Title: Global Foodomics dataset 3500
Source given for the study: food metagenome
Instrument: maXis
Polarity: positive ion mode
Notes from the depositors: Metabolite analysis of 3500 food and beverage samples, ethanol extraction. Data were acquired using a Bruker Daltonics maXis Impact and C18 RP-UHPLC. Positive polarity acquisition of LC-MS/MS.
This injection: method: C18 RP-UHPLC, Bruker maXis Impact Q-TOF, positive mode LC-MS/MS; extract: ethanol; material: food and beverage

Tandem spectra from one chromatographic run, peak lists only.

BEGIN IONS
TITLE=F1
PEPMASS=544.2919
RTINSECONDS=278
142.1210 100
448.2228 49
301.1549 38
273.1601 29
392.1895 22
323.1693 17
410.2002 17
259.1437 14
449.2251 13
159.1109 13
295.1372 12
143.1248 9
420.2048 7
212.1375 7
226.1167 6
313.1472 6
70.0651 5
393.1923 5
END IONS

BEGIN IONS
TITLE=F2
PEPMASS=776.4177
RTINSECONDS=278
245.1111 100
583.3184 31
725.4133 21
230.1112 20
296.1939 17
331.1577 14
246.1142 12
584.3217 12
455.2610 12
342.1778 11
626.3453 11
707.4029 10
197.1261 10
395.2617 10
726.4178 7
555.3254 7
120.0785 6
355.1570 6
END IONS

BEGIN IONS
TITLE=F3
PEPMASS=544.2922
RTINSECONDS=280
142.1209 100
448.2224 53
301.1555 35
273.1587 30
225.1580 30
392.1903 26
410.2008 19
323.1687 18
159.1114 16
259.1432 15
130.0846 15
449.2248 14
295.1367 12
226.1161 11
143.1249 10
229.1521 10
420.2063 9
112.0744 8
END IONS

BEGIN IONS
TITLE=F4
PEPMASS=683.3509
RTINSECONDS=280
120.0794 100
245.1834 46
443.2048 28
487.7307 25
86.0954 24
478.7235 23
101.0695 19
425.1932 18
452.2113 18
233.1619 17
565.2231 17
434.2024 17
443.7073 16
347.1682 15
469.7198 15
460.7154 14
479.2243 14
410.1898 14
END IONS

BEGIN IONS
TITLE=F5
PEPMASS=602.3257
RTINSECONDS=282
120.0790 100
403.1720 54
371.1859 53
406.7041 34
245.1833 31
293.1603 28
86.0952 27
585.3126 25
371.6870 21
101.0694 20
307.1573 20
272.1322 15
407.2057 15
233.1618 14
404.1754 11
132.1000 9
586.3152 8
121.0820 8
END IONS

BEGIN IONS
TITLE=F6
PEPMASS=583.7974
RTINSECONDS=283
227.0999 100
378.1976 63
120.0793 59
471.2185 59
217.1301 58
279.1667 49
245.1256 49
199.1054 48
396.2089 47
297.1777 44
216.1205 41
166.0837 41
307.1624 35
348.1884 34
325.1737 33
234.1309 29
265.1516 28
198.1103 23
END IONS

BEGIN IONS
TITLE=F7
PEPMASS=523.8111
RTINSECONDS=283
375.6747 100
334.1578 40
376.1765 39
389.6722 35
521.7443 27
448.2090 23
398.6775 19
311.1534 17
390.1739 17
522.2467 15
120.0792 13
229.1515 12
334.6584 11
376.6772 9
225.1555 9
340.1563 9
448.7125 9
399.1802 9
END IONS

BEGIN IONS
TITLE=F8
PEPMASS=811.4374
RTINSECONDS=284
245.1106 100
583.3182 45
383.1886 32
777.4429 31
678.3774 24
579.3076 16
282.1419 16
778.4449 15
584.3216 15
455.2603 14
246.1136 12
342.1781 12
355.1585 12
296.1935 10
679.3777 9
681.4130 8
197.1266 7
395.2607 7
END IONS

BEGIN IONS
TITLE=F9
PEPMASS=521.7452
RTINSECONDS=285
375.6755 100
376.1772 36
521.7455 26
334.1572 24
389.6737 24
398.6788 20
448.2103 18
120.0798 16
311.1527 14
390.1776 13
448.7161 13
376.6800 13
334.6576 12
399.1804 11
326.1399 9
325.1556 7
229.1505 7
340.1517 6
END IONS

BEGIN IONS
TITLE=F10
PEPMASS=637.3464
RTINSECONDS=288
120.0792 100
473.2132 64
406.2065 54
441.7248 42
342.1766 38
245.1833 32
101.0696 28
328.1800 27
442.2273 24
86.0960 23
406.7079 23
474.2160 17
233.1619 16
286.1371 12
237.1099 11
407.2074 10
223.1127 10
328.6818 9
END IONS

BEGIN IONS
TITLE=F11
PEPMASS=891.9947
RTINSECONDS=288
891.9940 100
292.1266 95
421.1678 70
136.0739 56
342.2352 41
181.0953 37
681.4127 34
681.9138 26
197.1267 19
730.3710 18
169.1314 17
211.1419 16
293.1288 15
422.1717 15
275.0999 15
617.2881 14
258.1056 14
183.1470 13
END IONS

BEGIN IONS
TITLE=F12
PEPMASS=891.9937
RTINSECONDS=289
292.1266 100
891.9937 77
136.0740 66
421.1683 63
181.0955 40
342.2358 40
681.4118 29
681.9153 23
169.1316 23
197.1266 21
258.1060 17
275.1001 17
211.1418 16
293.1298 16
422.1704 16
183.1472 15
730.3716 15
617.2864 14
END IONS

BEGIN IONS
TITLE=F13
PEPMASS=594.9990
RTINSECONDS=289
136.0739 100
292.1263 71
181.0955 47
169.1311 28
421.1683 26
188.0692 20
183.1469 20
70.0659 18
132.0993 16
211.1416 15
197.1227 15
86.0951 14
275.0991 13
137.0765 11
293.1263 11
187.1064 9
205.0953 9
258.1046 8
END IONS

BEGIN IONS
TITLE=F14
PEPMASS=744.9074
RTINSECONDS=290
229.1526 100
169.1318 88
437.1987 63
338.1321 62
409.2045 50
197.1265 29
230.1557 16
550.2834 14
438.2039 14
170.1349 13
339.1357 13
624.8707 11
410.2079 11
661.3474 10
686.3915 10
711.3885 9
70.0651 8
625.3705 8
END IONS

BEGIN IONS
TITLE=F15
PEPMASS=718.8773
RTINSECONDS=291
406.2063 100
441.7247 91
120.0791 81
683.3485 49
295.1625 46
406.7085 46
442.2248 45
473.2144 34
342.1769 33
86.0953 32
515.2596 29
182.0794 25
328.1814 23
684.3508 19
136.0732 18
101.0703 17
407.2088 17
442.7258 16
END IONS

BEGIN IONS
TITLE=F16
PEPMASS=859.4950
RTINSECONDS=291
859.4955 100
258.1059 67
230.1113 53
730.9465 51
169.1317 48
731.4482 46
850.4889 45
850.9918 42
197.1266 38
441.3033 34
437.2003 32
240.0951 30
231.1679 29
851.4937 26
615.8659 25
338.1323 24
616.3677 23
310.2097 23
END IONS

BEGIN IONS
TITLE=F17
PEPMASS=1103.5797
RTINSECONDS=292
995.5386 100
995.0370 97
996.0391 66
529.1882 50
980.5353 40
980.0325 35
441.3034 35
499.1782 35
996.5424 30
981.0350 26
400.1468 26
1103.5820 23
511.1775 20
370.1364 19
730.9475 18
1094.5759 17
941.5284 15
1095.0774 14
END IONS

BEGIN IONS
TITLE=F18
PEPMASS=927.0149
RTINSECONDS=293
206.1151 100
491.2090 79
362.1675 56
927.0156 50
334.1736 21
492.2120 21
251.1370 17
342.2350 17
207.1180 15
687.3284 15
363.1703 11
681.4114 7
211.1420 7
681.9129 6
800.4075 6
183.1471 6
860.9659 6
756.4028 5
END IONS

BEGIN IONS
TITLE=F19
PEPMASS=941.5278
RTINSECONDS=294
941.5276 100
292.1262 63
421.1680 51
136.0739 35
441.3029 24
181.0951 21
730.9457 20
730.3697 17
731.4471 16
826.4467 13
825.9459 13
617.2869 12
197.1263 12
882.9885 12
422.1708 11
231.1680 11
882.4871 11
169.1317 11
END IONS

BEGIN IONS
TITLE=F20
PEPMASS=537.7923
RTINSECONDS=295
142.1208 100
340.2198 47
241.1884 34
269.1833 33
227.0999 29
120.0792 27
217.1308 19
245.1255 18
166.0843 15
199.1055 13
471.2189 13
169.0950 10
143.1241 10
341.2227 9
316.1625 9
265.1522 6
70.0649 6
270.1863 6
END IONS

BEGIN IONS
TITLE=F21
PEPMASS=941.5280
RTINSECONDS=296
941.5285 100
292.1268 93
421.1683 78
136.0741 50
441.3031 36
181.0950 33
730.9456 24
730.3708 22
422.1716 19
197.1267 19
731.4479 18
293.1287 18
231.1683 18
169.1320 17
617.2879 16
275.1001 15
211.1428 15
258.1064 14
END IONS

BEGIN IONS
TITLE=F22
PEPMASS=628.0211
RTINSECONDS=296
136.0739 100
292.1271 72
181.0954 52
231.1679 42
169.1315 34
421.1681 32
86.0950 30
183.1474 18
197.1262 18
190.1197 15
275.1010 15
137.0772 14
293.1298 13
70.0648 12
258.1051 11
118.0836 9
510.7984 9
211.1423 9
END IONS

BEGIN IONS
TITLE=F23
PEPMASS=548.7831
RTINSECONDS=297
142.1208 100
241.1891 10
143.1241 10
340.2208 8
269.1824 6
120.0788 5
124.1106 5
227.1009 4
166.0845 4
536.2416 3
513.2302 3
548.7827 3
245.1256 3
217.1283 3
471.2241 2
70.0647 2
END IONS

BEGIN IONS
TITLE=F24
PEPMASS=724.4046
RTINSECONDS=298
183.1478 100
307.1982 98
335.1938 92
317.1842 89
342.2359 89
230.1360 88
169.1319 81
211.1422 73
711.3862 63
305.1827 60
722.3879 57
721.8875 55
325.2100 53
70.0654 52
498.2569 49
136.0740 46
86.0951 45
277.1876 44
END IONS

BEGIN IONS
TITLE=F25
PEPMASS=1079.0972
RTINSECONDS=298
642.2708 100
1052.0795 96
441.3037 83
1051.5774 77
612.2604 76
385.1729 70
736.3670 68
491.2454 63
1052.5812 60
357.1784 58
513.2303 57
367.1636 47
340.2191 44
142.1209 43
355.1612 42
624.2610 41
327.1667 41
492.2505 40
END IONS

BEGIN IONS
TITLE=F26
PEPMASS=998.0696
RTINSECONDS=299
998.0699 100
405.2101 50
534.2507 49
258.1059 32
441.3037 27
249.1570 23
277.1517 18
730.9464 17
843.4545 15
535.2537 14
882.9891 13
731.4477 13
292.1262 12
882.4880 12
421.1678 12
730.3699 12
406.2123 11
939.5309 11
END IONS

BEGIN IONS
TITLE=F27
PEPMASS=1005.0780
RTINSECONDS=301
1005.0775 100
647.3342 48
292.1265 30
342.2358 28
227.1733 28
421.1684 26
518.2927 20
136.0742 19
648.3366 19
199.1785 16
390.2350 15
534.2501 14
258.1055 13
995.5934 12
956.5361 11
681.4116 11
619.3398 10
681.9138 9
END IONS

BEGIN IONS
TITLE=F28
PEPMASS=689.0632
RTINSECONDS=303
156.1367 100
604.2921 28
475.2515 23
319.1988 22
231.1679 20
347.1937 19
157.1400 11
86.0954 10
605.2969 10
183.1475 7
258.1061 6
476.2547 6
320.2013 6
348.1953 4
169.1330 4
421.1666 4
292.1275 4
355.1584 4
END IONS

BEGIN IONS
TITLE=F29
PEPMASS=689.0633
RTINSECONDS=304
156.1367 100
604.2921 26
475.2504 22
319.1993 22
347.1931 18
231.1680 18
86.0959 11
157.1399 10
605.2946 10
183.1474 7
320.2018 6
476.2536 5
258.1056 5
70.0650 5
211.1424 4
292.1263 4
348.1970 4
421.1678 4
END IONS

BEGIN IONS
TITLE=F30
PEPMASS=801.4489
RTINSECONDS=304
437.1994 100
169.1317 86
338.1312 75
409.2046 71
342.2354 64
183.1474 34
211.1422 30
550.2813 30
438.2025 25
197.1264 21
410.2076 16
681.4113 15
339.1347 15
681.9147 14
343.2379 14
607.3023 13
799.4755 11
711.3862 10
END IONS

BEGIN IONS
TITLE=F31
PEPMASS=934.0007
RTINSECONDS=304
489.2339 100
583.3181 85
777.4437 81
227.1004 56
678.3765 46
383.1893 45
340.1839 39
778.4461 34
584.3217 30
490.2362 26
579.3087 22
282.1423 18
455.2612 18
795.4536 15
679.3791 15
263.1398 14
342.1794 14
395.2613 12
END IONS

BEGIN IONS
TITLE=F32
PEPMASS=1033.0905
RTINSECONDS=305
156.1366 100
604.2917 87
475.2507 58
1033.0917 54
347.1937 40
319.1986 32
605.2957 30
441.3024 24
476.2535 15
800.4108 15
917.5093 12
258.1055 11
918.0101 10
157.1398 10
421.1683 10
913.4943 9
329.1825 8
348.1969 8
END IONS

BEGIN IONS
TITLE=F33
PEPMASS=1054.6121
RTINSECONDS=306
1054.6116 100
647.3344 45
292.1266 23
421.1684 22
441.3036 22
227.1733 22
648.3375 17
518.2932 16
136.0741 14
534.2515 12
956.5374 12
390.2350 11
199.1787 11
939.5308 10
258.1061 10
939.0289 9
843.4538 9
619.3395 9
END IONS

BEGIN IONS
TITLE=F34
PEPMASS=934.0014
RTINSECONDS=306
489.2341 100
583.3190 87
777.4431 81
227.1000 58
383.1887 47
340.1838 43
678.3821 37
490.2362 30
778.4438 28
584.3177 27
282.1446 22
455.2621 22
579.3041 18
679.3812 16
395.2649 15
401.1974 15
342.1801 15
437.7528 15
END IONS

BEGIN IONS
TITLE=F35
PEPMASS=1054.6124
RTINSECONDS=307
1054.6127 100
647.3347 56
292.1271 32
421.1688 32
227.1734 30
441.3040 28
518.2937 22
136.0739 21
648.3376 20
199.1783 17
534.2512 16
390.2353 15
258.1062 14
956.5386 12
619.3393 12
939.5301 11
730.9465 11
843.4528 10
END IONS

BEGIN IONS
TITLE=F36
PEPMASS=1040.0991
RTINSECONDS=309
156.1365 100
717.3765 75
297.2149 72
269.2203 55
1040.0981 53
460.2773 43
588.3332 38
718.3781 32
421.1680 27
342.2351 25
292.1265 15
298.2180 13
589.3359 12
461.2788 12
157.1398 11
270.2230 10
913.4962 9
995.5943 9
END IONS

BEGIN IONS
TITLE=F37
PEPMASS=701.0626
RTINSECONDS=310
156.1366 100
269.2209 16
297.2146 11
136.0733 10
157.1388 9
701.0590 8
292.1266 6
183.1467 6
421.1667 6
258.1070 5
70.0654 5
86.0960 5
460.2803 5
692.4057 5
692.9054 4
342.2365 4
231.1681 4
197.1276 4
END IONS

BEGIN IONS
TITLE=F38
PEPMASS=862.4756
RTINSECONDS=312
862.4747 100
437.1988 11
169.1321 10
812.4402 9
742.4371 8
231.1688 8
409.2034 7
338.1304 7
441.3057 7
136.0742 7
183.1486 6
211.1417 5
197.1272 4
812.9440 4
550.2855 4
86.0945 4
631.3439 3
310.2078 3
END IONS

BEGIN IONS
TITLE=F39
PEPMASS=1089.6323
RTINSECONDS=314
156.1368 100
717.3761 99
297.2151 78
1089.6342 63
269.2202 62
460.2768 50
588.3351 42
718.3798 39
421.1687 32
441.3038 31
589.3371 16
298.2179 15
292.1270 15
461.2815 14
974.5530 13
913.4958 12
1026.5803 11
974.0513 11
END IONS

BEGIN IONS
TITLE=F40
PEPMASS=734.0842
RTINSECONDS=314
156.1367 100
269.2200 18
297.2148 14
734.0858 10
157.1398 9
231.1678 7
717.3752 5
460.2765 5
136.0739 5
292.1253 5
86.0961 3
298.2171 3
588.3351 3
183.1473 3
270.2234 3
421.1693 3
169.1326 3
211.1423 2
END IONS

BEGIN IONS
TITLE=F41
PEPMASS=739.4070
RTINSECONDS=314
156.1366 100
739.4043 18
269.2210 13
157.1403 10
297.2162 8
136.0746 6
86.0954 3
231.1657 3
270.2240 3
460.2730 2
181.0976 2
292.1257 2
183.1474 2
169.1325 2
249.1565 2
END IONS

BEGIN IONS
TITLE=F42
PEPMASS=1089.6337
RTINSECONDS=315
156.1370 100
717.3767 91
297.2150 73
1089.6348 55
269.2202 50
460.2769 48
588.3356 42
718.3799 36
421.1682 27
441.3044 26
589.3378 15
292.1267 14
298.2181 13
461.2805 13
913.4971 12
477.3030 10
974.5530 10
974.0490 9
END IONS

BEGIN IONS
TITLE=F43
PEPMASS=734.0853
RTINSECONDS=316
156.1368 100
269.2202 14
297.2143 12
157.1400 11
734.0841 7
231.1686 7
136.0739 6
717.3788 5
460.2778 5
292.1270 5
86.0957 4
183.1453 3
211.1431 3
588.3312 3
421.1663 3
718.3802 3
270.2225 3
298.2177 2
END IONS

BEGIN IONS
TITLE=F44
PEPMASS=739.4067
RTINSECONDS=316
156.1369 100
739.4042 16
269.2192 14
157.1406 9
297.2131 7
70.0654 5
86.0966 5
136.0713 4
101.0713 3
231.1707 3
249.1592 3
183.1510 3
298.2211 3
277.1512 2
258.1114 2
181.0986 2
461.2632 2
460.2693 2
END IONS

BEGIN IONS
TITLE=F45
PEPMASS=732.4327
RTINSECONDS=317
156.1371 100
269.2199 13
297.2145 12
157.1391 9
86.0952 7
136.0742 7
460.2749 6
231.1697 5
258.1042 5
622.0294 4
717.3815 4
169.1326 3
292.1297 3
298.2147 3
211.1446 3
643.9988 3
70.0652 3
212.1400 2
END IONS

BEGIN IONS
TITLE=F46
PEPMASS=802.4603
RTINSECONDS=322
227.1007 100
491.2454 69
326.1682 52
199.1057 34
435.2790 27
798.5196 24
492.2504 23
265.1523 23
435.7815 21
471.2211 16
670.3893 16
670.8896 15
217.1316 14
245.1256 14
483.8056 13
735.3693 13
298.1744 13
156.1364 12
END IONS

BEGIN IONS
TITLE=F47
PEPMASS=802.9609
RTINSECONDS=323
227.1014 100
491.2465 66
326.1679 63
199.1065 34
435.2812 29
798.5164 25
265.1504 21
156.1369 21
435.7849 21
670.3900 20
228.1018 18
327.1725 17
70.0641 15
298.1739 13
166.0847 13
492.2500 13
557.3415 12
670.8889 12
END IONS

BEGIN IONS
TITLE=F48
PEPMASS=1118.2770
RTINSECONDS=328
138.1138 100
137.1046 78
1115.1558 44
1115.6553 36
1114.6562 32
1116.1488 21
489.2372 19
583.3123 11
490.2415 10
584.3194 10
227.1004 10
139.1154 9
122.0971 8
199.1067 7
292.1255 6
1116.6707 6
263.1378 6
136.0766 6
END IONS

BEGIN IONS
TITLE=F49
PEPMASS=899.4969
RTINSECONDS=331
583.3201 100
613.3299 96
227.1005 92
489.2355 79
340.1672 56
739.3901 42
738.8895 41
809.4126 39
584.3214 37
541.2918 36
614.3277 35
455.2636 33
263.1363 31
453.2429 29
566.3279 29
395.2617 28
277.1369 28
342.1763 27
END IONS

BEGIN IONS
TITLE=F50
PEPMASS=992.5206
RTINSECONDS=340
142.1214 100
333.1815 58
489.2318 55
227.1009 50
340.1738 43
281.1243 42
583.3214 41
305.1823 41
613.3295 33
299.1335 27
945.5009 27
199.1056 26
212.1029 26
453.2421 24
183.1470 22
394.2076 21
566.3257 21
211.1433 20
END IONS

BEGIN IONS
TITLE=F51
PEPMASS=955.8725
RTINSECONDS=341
871.4724 100
758.3873 76
611.3157 74
136.0751 57
872.4698 49
231.1680 46
702.8605 45
169.1316 44
492.7810 39
258.1057 38
197.1262 36
292.1268 36
540.2812 34
703.3571 33
730.9445 32
759.3921 31
574.8109 31
441.3074 30
END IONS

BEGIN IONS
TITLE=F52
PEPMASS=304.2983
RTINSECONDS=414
212.2354 100
304.2967 87
91.0531 82
213.2396 13
92.0555 6
END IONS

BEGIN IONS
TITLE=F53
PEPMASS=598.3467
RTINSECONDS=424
387.2870 100
388.2901 23
114.0891 15
389.2916 8
119.0837 6
91.0530 6
93.0705 4
133.1005 4
END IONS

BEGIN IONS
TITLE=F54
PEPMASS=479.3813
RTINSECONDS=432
479.3819 100
393.3420 12
394.3510 4
184.0723 3
104.1066 2
307.3049 2
END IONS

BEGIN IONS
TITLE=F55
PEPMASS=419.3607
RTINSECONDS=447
419.3610 100
333.3236 19
334.3309 4
307.3107 2
124.0983 1
END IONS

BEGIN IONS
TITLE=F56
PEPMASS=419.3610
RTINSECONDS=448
419.3606 100
333.3249 21
334.3315 6
209.1303 2
123.0895 2
END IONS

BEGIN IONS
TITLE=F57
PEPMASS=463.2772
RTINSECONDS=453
460.2639 100
460.7645 56
451.2237 44
133.0894 37
121.0691 35
461.2669 31
177.1136 27
199.0919 26
89.0596 24
END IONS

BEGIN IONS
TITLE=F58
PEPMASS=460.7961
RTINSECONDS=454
247.2008 100
133.0856 98
END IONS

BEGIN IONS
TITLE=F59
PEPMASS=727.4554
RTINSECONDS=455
727.4547 100
133.0851 1
END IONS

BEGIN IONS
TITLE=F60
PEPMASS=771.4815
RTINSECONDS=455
771.4810 100
133.0831 2
END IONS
